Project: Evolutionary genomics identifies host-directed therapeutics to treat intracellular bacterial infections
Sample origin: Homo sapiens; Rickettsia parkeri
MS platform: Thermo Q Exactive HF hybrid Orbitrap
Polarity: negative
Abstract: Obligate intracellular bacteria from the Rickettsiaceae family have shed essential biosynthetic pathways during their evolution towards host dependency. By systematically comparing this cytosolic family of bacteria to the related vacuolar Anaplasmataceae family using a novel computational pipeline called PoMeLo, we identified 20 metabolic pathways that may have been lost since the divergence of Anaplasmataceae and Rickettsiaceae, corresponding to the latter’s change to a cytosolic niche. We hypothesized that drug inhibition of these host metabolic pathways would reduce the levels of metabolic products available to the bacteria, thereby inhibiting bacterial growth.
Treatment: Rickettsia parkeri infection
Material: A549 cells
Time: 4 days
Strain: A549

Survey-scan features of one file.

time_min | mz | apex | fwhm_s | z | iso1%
0.44 | 562.9572 | 6.1e5 | 1 | - | -
0.44 | 299.1495 | 4.9e5 | 4 | - | -
0.44 | 241.1077 | 4.6e5 | 5 | - | -
0.44 | 253.1443 | 2.6e5 | 5 | - | -
0.44 | 301.7959 | 2.2e5 | 5 | - | -
0.44 | 301.7891 | 1.3e6 | 2 | - | -
0.44 | 227.1282 | 4.0e5 | 3 | - | -
0.46 | 331.1396 | 5.0e5 | 5 | - | -
0.46 | 488.1684 | 2.3e5 | 2 | - | -
0.46 | 498.1917 | 2.3e5 | 3 | - | -
0.46 | 484.1758 | 2.2e5 | 3 | - | -
0.46 | 241.1443 | 2.2e5 | 3 | - | -
0.47 | 239.0919 | 4.9e5 | 4 | - | -
0.47 | 438.1702 | 4.3e5 | 3 | - | -
0.47 | 327.1446 | 4.1e5 | 6 | - | -
0.47 | 239.0669 | 2.5e5 | 6 | - | -
0.47 | 357.1555 | 2.2e5 | 3 | - | -
0.48 | 374.1750 | 4.6e5 | 3 | - | -
0.48 | 273.9672 | 3.8e5 | 3 | - | -
0.48 | 431.2290 | 3.7e5 | 4 | 1 | 28
0.48 | 491.2505 | 2.2e5 | 3 | - | -
0.48 | 300.1926 | 2.1e5 | 2 | - | -
0.48 | 371.1710 | 2.0e5 | 5 | - | -
0.48 | 283.1549 | 1.8e5 | 3 | - | -
0.49 | 221.1178 | 5.0e5 | 3 | - | -
0.49 | 282.0983 | 3.0e5 | 3 | - | -
0.49 | 335.1103 | 2.7e5 | 2 | - | -
0.49 | 417.2132 | 2.3e5 | 3 | - | -
0.49 | 507.2812 | 2.2e5 | 3 | - | -
0.49 | 437.2389 | 2.1e5 | 4 | - | -
0.49 | 351.2176 | 3.5e5 | 4 | - | -
0.49 | 388.1913 | 2.6e5 | 2 | - | -
0.49 | 357.1920 | 1.9e5 | 7 | - | -
0.50 | 475.2554 | 2.2e5 | 2 | - | -
0.50 | 433.2443 | 1.9e5 | 3 | - | -
0.50 | 314.2086 | 2.9e5 | 2 | - | -
0.50 | 228.0697 | 2.2e5 | 39 | - | -
0.52 | 309.1708 | 9.4e5 | 2 | 1 | 19
0.52 | 447.1346 | 3.1e5 | 2 | - | -
0.52 | 270.2078 | 2.6e5 | 2 | - | -
0.52 | 316.9678 | 2.2e5 | 2 | - | -
0.53 | 236.1052 | 6.0e5 | 2 | 1 | 14
0.53 | 221.1544 | 3.9e5 | 3 | 1 | 21
0.53 | 277.1445 | 2.0e5 | 2 | 1 | 24
0.53 | 271.1917 | 2.0e5 | 3 | - | -
0.54 | 297.9590 | 3.4e5 | 2 | - | -
0.54 | 269.1760 | 2.1e5 | 3 | 1 | 18
0.54 | 227.1650 | 3.4e5 | 6 | - | -
0.55 | 311.1865 | 2.6e5 | 3 | 1 | 29
0.55 | 223.1337 | 2.2e5 | 3 | - | -
0.55 | 229.1806 | 3.4e5 | 3 | 1 | 16
0.55 | 502.0148 | 1.9e5 | 4 | - | -
0.57 | 239.1287 | 1.1e6 | 3 | 1 | 15
0.57 | 293.1431 | 2.1e5 | 2 | - | -
0.57 | 249.1495 | 5.1e5 | 2 | 1 | 16
0.58 | 429.0803 | 1.1e6 | 3 | 1 | 29
0.58 | 492.0764 | 2.6e5 | 2 | 1 | 25
0.58 | 283.1916 | 2.1e5 | 4 | 1 | 18
0.58 | 392.0813 | 2.5e5 | 2 | - | -
0.59 | 241.1444 | 2.2e5 | 5 | - | -
0.59 | 365.1185 | 2.0e5 | 3 | 1 | 29
0.60 | 341.9851 | 9.4e5 | 3 | 1 | 8
0.61 | 285.2072 | 2.6e5 | 3 | - | -
0.61 | 375.2421 | 4.8e5 | 2 | 1 | 19
0.61 | 243.1964 | 4.7e5 | 3 | 1 | 21
0.61 | 453.2588 | 3.3e5 | 2 | - | -
0.61 | 240.1603 | 3.2e5 | 3 | - | -
0.61 | 421.2686 | 2.3e5 | 2 | - | -
0.63 | 445.1871 | 5.4e5 | 5 | 1 | 28
0.63 | 289.1845 | 3.3e5 | 2 | - | -
0.63 | 241.1807 | 2.9e5 | 8 | - | -
0.66 | 223.0280 | 2.2e5 | 2 | - | -
0.66 | 239.0596 | 2.0e5 | 2 | - | -
0.66 | 275.1655 | 4.3e5 | 3 | 1 | 19
0.66 | 279.1966 | 2.8e5 | 3 | - | -
0.68 | 257.2121 | 2.5e5 | 3 | - | -
0.68 | 359.1842 | 2.2e5 | 3 | 1 | 36
0.69 | 255.1965 | 7.0e5 | 3 | 1 | 18
0.70 | 505.2083 | 6.6e5 | 2 | 1 | 27
0.70 | 481.1635 | 4.9e5 | 2 | 1 | 31
0.70 | 350.1255 | 4.4e5 | 3 | 1 | 16
0.70 | 347.1509 | 3.8e5 | 3 | - | -
0.70 | 508.1825 | 5.7e5 | 2 | 1 | 28
0.70 | 491.1926 | 4.5e5 | 2 | 1 | 39
0.70 | 489.2133 | 5.9e5 | 3 | 1 | 30
0.70 | 402.0064 | 2.9e5 | 3 | - | -
0.71 | 475.1975 | 3.8e5 | 3 | 1 | 36
0.71 | 416.0221 | 3.9e5 | 3 | - | -
0.73 | 281.2124 | 4.1e5 | 3 | 1 | 19
0.73 | 562.9573 | 2.2e5 | 4 | - | -
0.74 | 311.9748 | 5.5e5 | 3 | 1 | 6
0.76 | 284.2232 | 2.5e5 | 2 | 1 | 16
0.79 | 489.2134 | 9.4e5 | 3 | 1 | 30
0.79 | 475.1974 | 5.8e5 | 3 | 1 | 29
0.79 | 465.1687 | 4.2e5 | 3 | 1 | 27
0.79 | 472.1978 | 3.5e5 | 3 | 1 | 30
0.79 | 448.1744 | 1.9e5 | 2 | 1 | 26
0.82 | 271.2280 | 6.8e5 | 4 | - | -
0.82 | 619.2899 | 4.0e5 | 3 | 1 | 37
0.83 | 393.1719 | 2.8e5 | 5 | - | -
0.83 | 313.1645 | 2.5e5 | 4 | 1 | 22
0.83 | 269.2124 | 5.3e5 | 16 | 1 | 23
0.84 | 310.1777 | 3.0e5 | 4 | - | -
0.84 | 396.1461 | 1.9e5 | 5 | - | -
0.87 | 343.2279 | 3.7e5 | 4 | 1 | 26
0.88 | 235.1701 | 2.6e5 | 3 | - | -
0.93 | 434.2371 | 2.4e5 | 4 | 1 | 31
0.93 | 353.2005 | 9.7e5 | 4 | 1 | 19
0.95 | 319.2279 | 5.4e5 | 7 | 1 | 24
0.95 | 512.2999 | 3.8e5 | 2 | 1 | 32
0.95 | 526.3154 | 4.4e5 | 3 | 1 | 26
0.96 | 479.2839 | 5.8e5 | 4 | 1 | 31
0.98 | 498.2630 | 5.9e5 | 2 | 1 | 28
0.98 | 421.2267 | 2.5e5 | 4 | - | -
0.98 | 378.1569 | 2.1e5 | 4 | - | -
0.99 | 321.2435 | 3.2e5 | 8 | - | -
1.00 | 407.1874 | 2.4e5 | 5 | 1 | 30
1.00 | 397.2265 | 6.5e5 | 4 | 1 | 24
1.04 | 512.2996 | 3.1e5 | 3 | 1 | 22
1.04 | 526.3154 | 3.6e5 | 3 | 1 | 31
1.05 | 345.2435 | 3.3e5 | 4 | 1 | 28
1.06 | 353.2310 | 3.1e5 | 6 | - | -
1.07 | 398.1402 | 3.8e5 | 5 | - | -
1.07 | 571.2896 | 3.6e5 | 3 | 1 | 26
1.07 | 356.2055 | 3.4e5 | 5 | 1 | 22
1.07 | 441.2529 | 2.9e5 | 4 | 1 | 31
1.07 | 474.2626 | 6.9e5 | 3 | 1 | 30
1.07 | 597.3053 | 5.7e5 | 3 | 1 | 27
1.07 | 225.2220 | 2.0e5 | 6 | - | -
1.07 | 522.2840 | 8.1e5 | 4 | 1 | 28
1.07 | 354.1504 | 7.0e5 | 6 | - | -
1.07 | 662.9518 | 2.9e5 | 4 | - | -
1.09 | 450.2628 | 1.2e6 | 7 | 1 | 23
1.10 | 388.1555 | 6.6e5 | 4 | 1 | 21
1.11 | 554.3099 | 5.3e5 | 3 | 1 | 23
1.11 | 540.2948 | 4.3e5 | 2 | - | -
1.13 | 362.2371 | 2.9e5 | 2 | - | -
1.13 | 1029.6265 | 1.5e6 | 3 | - | -
1.13 | 469.2488 | 1.4e6 | 3 | - | -
1.13 | 650.3371 | 7.2e5 | 2 | - | -
1.13 | 301.7867 | 5.3e5 | 3 | - | -
1.13 | 600.3103 | 3.3e5 | 4 | - | -
1.14 | 470.2565 | 1.4e6 | 3 | - | -
1.14 | 604.3314 | 1.3e6 | 3 | - | -
1.14 | 971.5729 | 1.2e6 | 3 | 1 | 71
1.14 | 553.2704 | 1.0e6 | 4 | 1 | 31
1.14 | 608.3266 | 1.0e6 | 4 | 1 | 59
1.14 | 584.3263 | 8.4e5 | 3 | - | -
1.14 | 993.5548 | 8.0e5 | 3 | 1 | 68
1.14 | 670.3344 | 7.6e5 | 4 | - | -
1.14 | 817.5596 | 6.6e5 | 2 | 1 | 76
1.14 | 596.3262 | 5.2e5 | 3 | - | -
1.14 | 428.2104 | 5.0e5 | 3 | - | -
1.14 | 649.2894 | 4.6e5 | 3 | - | -
1.14 | 643.3419 | 3.7e5 | 4 | - | -
1.14 | 486.0897 | 3.5e5 | 3 | - | -
1.15 | 634.3412 | 5.2e5 | 4 | - | -
1.15 | 606.3317 | 4.4e5 | 4 | - | -
1.15 | 622.3413 | 4.2e5 | 3 | - | -
1.15 | 1030.6296 | 1.1e6 | 3 | - | -
1.15 | 566.3148 | 6.2e5 | 3 | - | -
1.15 | 295.2278 | 2.6e5 | 22 | - | -
1.16 | 301.7949 | 1.2e6 | 3 | - | -
1.16 | 597.3052 | 8.9e5 | 4 | - | -
1.18 | 483.3554 | 4.2e5 | 2 | 1 | 21
1.18 | 354.1504 | 2.4e5 | 4 | - | -
1.18 | 233.1542 | 3.6e5 | 6 | - | -
1.19 | 606.2820 | 2.0e5 | 2 | - | -
1.19 | 451.2660 | 1.8e5 | 2 | - | -
1.21 | 298.2467 | 5.8e5 | 10 | - | -
1.22 | 602.3471 | 3.2e5 | 3 | 1 | 34
1.22 | 588.3315 | 2.9e5 | 4 | - | -
1.23 | 299.2590 | 4.4e5 | 6 | - | -
1.23 | 509.2884 | 7.0e5 | 3 | 1 | 32
1.23 | 332.2806 | 1.8e5 | 4 | - | -
1.24 | 582.2820 | 6.0e5 | 3 | 1 | 27
1.24 | 622.3735 | 3.1e5 | 3 | 1 | 40
1.24 | 578.3469 | 3.0e5 | 3 | 1 | 44
1.24 | 623.3209 | 2.7e5 | 4 | 1 | 47
1.24 | 568.2664 | 2.7e5 | 3 | 1 | 30
1.25 | 564.3315 | 2.6e5 | 3 | 1 | 44
1.25 | 301.7893 | 2.8e5 | 2 | - | -
1.26 | 388.2529 | 7.2e5 | 4 | 1 | 32
1.26 | 337.2055 | 6.9e5 | 4 | 1 | 15
1.26 | 221.1543 | 9.2e5 | 3 | 1 | 16
1.26 | 476.2784 | 8.3e5 | 3 | 1 | 30
1.26 | 560.2611 | 1.9e5 | 2 | - | -
1.30 | 580.3263 | 1.2e6 | 3 | 1 | 28
1.30 | 666.0608 | 1.1e6 | 6 | 1 | 50
1.30 | 566.3106 | 9.5e5 | 3 | 1 | 31
1.30 | 563.3107 | 1.9e5 | 3 | - | -
1.30 | 323.2591 | 4.1e5 | 4 | 1 | 22
1.31 | 285.2435 | 2.3e5 | 15 | 1 | 19
1.33 | 488.2785 | 2.4e5 | 3 | 1 | 28
1.35 | 250.1448 | 5.9e5 | 4 | 1 | 15
1.35 | 526.2944 | 2.5e5 | 3 | 1 | 39
1.35 | 225.1856 | 8.7e5 | 4 | 1 | 16
1.36 | 634.2773 | 4.9e5 | 3 | 1 | 31
1.36 | 620.2614 | 2.2e5 | 2 | - | -
1.36 | 564.3314 | 2.1e5 | 4 | - | -
1.36 | 299.2591 | 5.0e5 | 4 | 1 | 20
1.36 | 372.2577 | 2.1e5 | 3 | - | -
1.37 | 578.3473 | 2.7e5 | 4 | 1 | 35
1.39 | 630.3422 | 6.9e5 | 3 | 1 | 42
1.39 | 616.3264 | 5.9e5 | 3 | 1 | 34
1.42 | 301.7927 | 2.8e5 | 3 | - | -
1.42 | 724.9741 | 1.9e5 | 4 | - | -
1.42 | 610.2769 | 1.4e6 | 3 | 1 | 36
1.42 | 596.2613 | 6.4e5 | 3 | 1 | 38
1.42 | 1057.5554 | 4.2e5 | 2 | 1 | 46
1.42 | 1079.5374 | 2.4e5 | 2 | 1 | 83
1.42 | 586.2326 | 2.3e5 | 3 | - | -
1.42 | 417.2105 | 2.1e5 | 6 | - | -
1.43 | 381.2317 | 7.2e5 | 3 | 1 | 24
1.43 | 606.3421 | 3.6e5 | 3 | 1 | 38
1.43 | 613.2516 | 3.5e5 | 3 | 1 | 36
1.43 | 692.2804 | 2.6e5 | 3 | 1 | 55
1.44 | 592.3263 | 3.4e5 | 3 | 1 | 37
1.48 | 622.3344 | 2.8e5 | 3 | 1 | 33
1.48 | 636.3505 | 2.9e5 | 3 | 1 | 32
1.48 | 649.3366 | 2.6e5 | 3 | 1 | 48
1.49 | 537.3316 | 5.1e5 | 3 | 1 | 38
1.49 | 502.2944 | 5.1e5 | 5 | 1 | 31
1.49 | 480.3095 | 4.2e5 | 3 | 1 | 28
1.52 | 475.2890 | 2.8e5 | 3 | - | -
1.52 | 516.2733 | 6.4e5 | 3 | 1 | 32
1.52 | 452.2785 | 2.2e5 | 3 | - | -
1.53 | 321.2104 | 9.4e5 | 4 | 1 | 20
1.53 | 425.2581 | 2.2e5 | 4 | 1 | 26
1.53 | 526.2943 | 8.1e5 | 3 | 1 | 33
1.55 | 555.2902 | 1.8e5 | 5 | - | -
1.56 | 554.2894 | 5.8e5 | 3 | - | -
1.59 | 362.2913 | 2.0e5 | 6 | - | -
1.59 | 376.3069 | 3.8e5 | 4 | 1 | 29
1.61 | 590.3476 | 2.9e5 | 3 | 1 | 36
1.62 | 604.3627 | 2.8e5 | 3 | 1 | 39
1.62 | 552.3099 | 1.9e5 | 3 | - | -
1.62 | 504.2736 | 3.9e5 | 3 | - | -
1.63 | 537.3313 | 1.3e6 | 3 | 1 | 24
1.63 | 480.3095 | 1.2e6 | 3 | 1 | 24
1.63 | 251.2015 | 1.0e6 | 5 | 1 | 18
1.63 | 622.3343 | 5.3e5 | 3 | 1 | 28
1.63 | 636.3500 | 5.0e5 | 3 | 1 | 36
1.63 | 557.3210 | 4.0e5 | 3 | 1 | 36
1.63 | 530.3025 | 2.3e5 | 3 | - | -
1.64 | 587.4059 | 3.0e5 | 3 | - | -
1.64 | 573.3905 | 2.5e5 | 3 | - | -
1.64 | 327.2539 | 2.1e5 | 5 | - | -
1.65 | 329.2696 | 5.1e5 | 6 | - | -
1.65 | 648.3502 | 3.6e5 | 4 | 1 | 42
1.65 | 236.1049 | 2.1e5 | 3 | - | -
1.66 | 563.3470 | 1.2e6 | 3 | 1 | 27
1.66 | 506.3250 | 7.8e5 | 3 | 1 | 39
1.66 | 662.3661 | 3.8e5 | 4 | 1 | 39
1.66 | 681.3238 | 2.6e5 | 4 | - | -
1.66 | 382.1815 | 2.6e5 | 7 | - | -
1.66 | 534.2815 | 2.5e5 | 4 | 1 | 56
1.66 | 242.1757 | 2.0e5 | 4 | - | -
1.66 | 618.3420 | 1.9e5 | 5 | - | -
1.66 | 485.3373 | 4.3e5 | 3 | - | -
1.66 | 301.7888 | 3.2e5 | 5 | - | -
1.66 | 632.3572 | 2.4e5 | 5 | - | -
1.69 | 664.4198 | 4.4e5 | 3 | 1 | 32
1.70 | 530.2891 | 1.4e6 | 6 | 1 | 30
1.70 | 560.2974 | 4.0e5 | 3 | 1 | 45
1.70 | 546.2819 | 3.4e5 | 5 | - | -
1.71 | 239.2013 | 4.2e5 | 4 | 1 | 20
1.71 | 489.2777 | 1.2e6 | 4 | 1 | 31
1.72 | 582.3419 | 1.2e6 | 3 | 1 | 31
1.72 | 568.3260 | 1.0e6 | 3 | 1 | 30
1.75 | 528.3098 | 4.7e5 | 3 | 1 | 32
1.78 | 339.2903 | 4.2e5 | 5 | - | -
1.78 | 480.2733 | 3.2e5 | 3 | 1 | 32
1.78 | 590.3811 | 2.5e5 | 3 | 1 | 33
1.79 | 570.3912 | 8.1e5 | 3 | 1 | 24
1.79 | 513.3691 | 6.1e5 | 3 | 1 | 29
1.79 | 586.4003 | 4.5e5 | 3 | - | -
1.79 | 655.3943 | 4.2e5 | 3 | 1 | 31
1.80 | 669.4100 | 4.3e5 | 3 | - | -
1.80 | 563.3460 | 2.6e5 | 5 | - | -
1.82 | 618.3421 | 3.7e5 | 3 | 1 | 29
1.82 | 506.3253 | 2.4e5 | 6 | - | -
1.83 | 580.3060 | 4.0e5 | 4 | 1 | 43
1.83 | 484.3315 | 2.6e5 | 4 | - | -
1.83 | 546.2817 | 2.2e5 | 5 | - | -
1.83 | 632.3578 | 4.6e5 | 4 | 1 | 40
1.83 | 568.3506 | 1.9e5 | 4 | - | -
1.85 | 385.1907 | 2.1e5 | 4 | - | -
1.85 | 505.3754 | 2.0e5 | 6 | - | -
1.85 | 391.2081 | 1.9e5 | 3 | - | -
1.85 | 309.2047 | 3.7e5 | 4 | - | -
1.85 | 560.2975 | 3.7e5 | 4 | - | -
1.85 | 697.3579 | 2.8e5 | 5 | 1 | 40
1.85 | 620.3551 | 2.8e5 | 4 | - | -
1.85 | 463.3285 | 2.1e5 | 5 | 1 | 45
1.85 | 221.1542 | 1.9e5 | 16 | - | -
1.85 | 606.3397 | 1.9e5 | 3 | - | -
1.86 | 293.1759 | 1.7e6 | 13 | 1 | 19
1.86 | 464.3146 | 5.0e5 | 3 | - | -
1.86 | 358.1513 | 3.1e5 | 4 | - | -
1.86 | 301.7923 | 2.6e5 | 8 | - | -
1.86 | 592.3627 | 2.1e5 | 2 | - | -
1.86 | 606.3786 | 2.1e5 | 4 | - | -
1.86 | 309.1731 | 2.0e5 | 10 | - | -
1.87 | 521.3365 | 4.8e5 | 3 | 1 | 26
1.87 | 355.2853 | 3.7e5 | 9 | 1 | 38
1.87 | 298.1298 | 2.0e5 | 5 | - | -
1.87 | 297.1528 | 1.9e5 | 3 | - | -
1.88 | 612.2924 | 5.8e5 | 3 | 1 | 40
1.88 | 598.2770 | 3.2e5 | 2 | - | -
1.90 | 236.1050 | 2.4e5 | 9 | - | -
1.90 | 534.3206 | 2.2e5 | 3 | - | -
1.90 | 416.2839 | 3.3e5 | 5 | 1 | 42
1.90 | 591.3422 | 3.0e5 | 3 | - | -
1.91 | 325.2747 | 5.3e5 | 5 | 1 | 34
1.91 | 690.3605 | 1.9e5 | 4 | - | -
1.91 | 895.5572 | 3.0e5 | 3 | - | -
1.91 | 365.2363 | 2.3e5 | 4 | - | -
1.91 | 494.2420 | 2.2e5 | 3 | - | -
1.91 | 543.3419 | 2.0e5 | 4 | - | -
1.92 | 466.3300 | 8.0e5 | 3 | 1 | 34
1.92 | 504.2713 | 7.1e5 | 4 | 1 | 35
1.92 | 873.5756 | 4.8e5 | 2 | - | -
1.92 | 600.2902 | 3.8e5 | 4 | 1 | 50
1.92 | 622.3706 | 2.7e5 | 3 | 1 | 52
1.93 | 518.2868 | 1.7e6 | 3 | 1 | 25
1.93 | 523.3521 | 7.6e5 | 3 | 1 | 25
1.93 | 521.2612 | 5.0e5 | 3 | 1 | 23
1.93 | 586.2745 | 3.6e5 | 3 | 1 | 34
1.93 | 917.6384 | 3.1e5 | 3 | 1 | 60
1.93 | 594.2731 | 1.9e5 | 3 | - | -
1.94 | 799.0106 | 1.0e6 | 4 | 1 | 31
1.94 | 781.9955 | 3.8e5 | 3 | - | -
1.94 | 301.7868 | 3.7e5 | 3 | - | -
1.94 | 242.1759 | 2.4e5 | 4 | - | -
1.95 | 784.9949 | 9.3e5 | 4 | 1 | 24
1.96 | 588.2924 | 6.4e5 | 4 | 1 | 38
1.96 | 301.7953 | 2.8e5 | 5 | - | -
1.96 | 574.2769 | 2.6e5 | 4 | - | -
1.96 | 522.3208 | 2.6e5 | 4 | - | -
1.97 | 504.3102 | 2.5e5 | 7 | - | -
1.97 | 283.2431 | 8.5e5 | 3 | 1 | 21
1.97 | 409.2355 | 5.0e5 | 3 | 1 | 25
1.98 | 412.2108 | 2.1e5 | 2 | - | -
1.99 | 395.2201 | 2.8e5 | 3 | - | -
1.99 | 556.3049 | 1.1e6 | 3 | 1 | 30
1.99 | 520.3040 | 2.9e5 | 7 | - | -
2.00 | 267.2329 | 1.9e5 | 8 | - | -
2.03 | 564.3674 | 4.6e5 | 4 | 1 | 28
2.04 | 550.3519 | 3.4e5 | 4 | 1 | 34
2.05 | 536.3361 | 3.3e5 | 3 | 1 | 41
2.05 | 301.2173 | 4.1e5 | 4 | 1 | 28
2.05 | 489.2776 | 2.0e5 | 3 | 1 | 29
2.06 | 354.3013 | 2.7e5 | 3 | - | -
2.06 | 255.2242 | 2.5e5 | 4 | - | -
2.08 | 373.2595 | 3.2e5 | 3 | 1 | 22
2.08 | 466.2936 | 3.0e5 | 3 | - | -
2.08 | 737.1419 | 2.8e5 | 6 | - | -
2.08 | 363.2310 | 2.3e5 | 3 | - | -
2.09 | 387.2753 | 8.1e5 | 4 | 1 | 28
2.09 | 552.3677 | 9.4e5 | 4 | 1 | 33
2.09 | 549.3678 | 2.0e5 | 4 | - | -
2.10 | 566.3832 | 1.2e6 | 4 | 1 | 33
2.10 | 736.1391 | 5.6e5 | 6 | - | -
2.10 | 530.2867 | 2.3e5 | 7 | - | -
2.11 | 620.3576 | 1.9e5 | 3 | - | -
2.12 | 634.3728 | 3.4e5 | 4 | - | -
2.13 | 433.3328 | 1.9e5 | 4 | 1 | 30
2.13 | 544.3028 | 4.2e5 | 7 | 1 | 36
2.15 | 335.2206 | 3.1e5 | 3 | 1 | 20
2.15 | 437.2464 | 2.1e5 | 3 | 1 | 31
2.16 | 447.2754 | 2.2e5 | 3 | 1 | 38
2.16 | 464.3154 | 4.1e5 | 5 | - | -
2.16 | 461.2912 | 4.0e5 | 3 | - | -
2.17 | 363.2311 | 2.1e5 | 3 | - | -
2.17 | 387.2754 | 1.0e6 | 4 | 1 | 23
2.17 | 543.2970 | 5.2e5 | 3 | - | -
2.17 | 529.2812 | 3.1e5 | 3 | - | -
2.18 | 373.2596 | 3.8e5 | 3 | 1 | 24
2.19 | 534.3207 | 5.4e5 | 5 | - | -
2.20 | 635.5089 | 2.6e5 | 4 | 1 | 61
2.21 | 241.2171 | 7.2e5 | 6 | 1 | 24
2.21 | 371.2203 | 4.5e5 | 3 | 1 | 26
2.21 | 388.2104 | 2.4e5 | 3 | - | -
2.21 | 301.7887 | 2.2e5 | 2 | - | -
2.21 | 453.2237 | 2.1e5 | 3 | - | -
2.21 | 385.2361 | 9.5e5 | 3 | 1 | 23
2.21 | 467.2390 | 2.4e5 | 3 | - | -
2.22 | 399.2206 | 1.9e5 | 3 | - | -
2.23 | 450.2992 | 4.2e5 | 5 | - | -
2.23 | 301.2174 | 5.4e5 | 4 | - | -
2.24 | 532.3049 | 4.2e5 | 7 | 1 | 29
2.24 | 592.3628 | 1.9e5 | 3 | - | -
2.25 | 428.3380 | 1.8e5 | 5 | 1 | 28
2.27 | 413.2466 | 5.5e5 | 3 | 1 | 20
2.27 | 420.2758 | 2.3e5 | 3 | 1 | 31
2.28 | 437.2910 | 1.3e6 | 3 | 1 | 31
2.28 | 423.2756 | 6.8e5 | 3 | 1 | 28
2.28 | 496.3052 | 2.2e5 | 3 | 1 | 30
2.28 | 523.3242 | 4.4e5 | 4 | 1 | 29
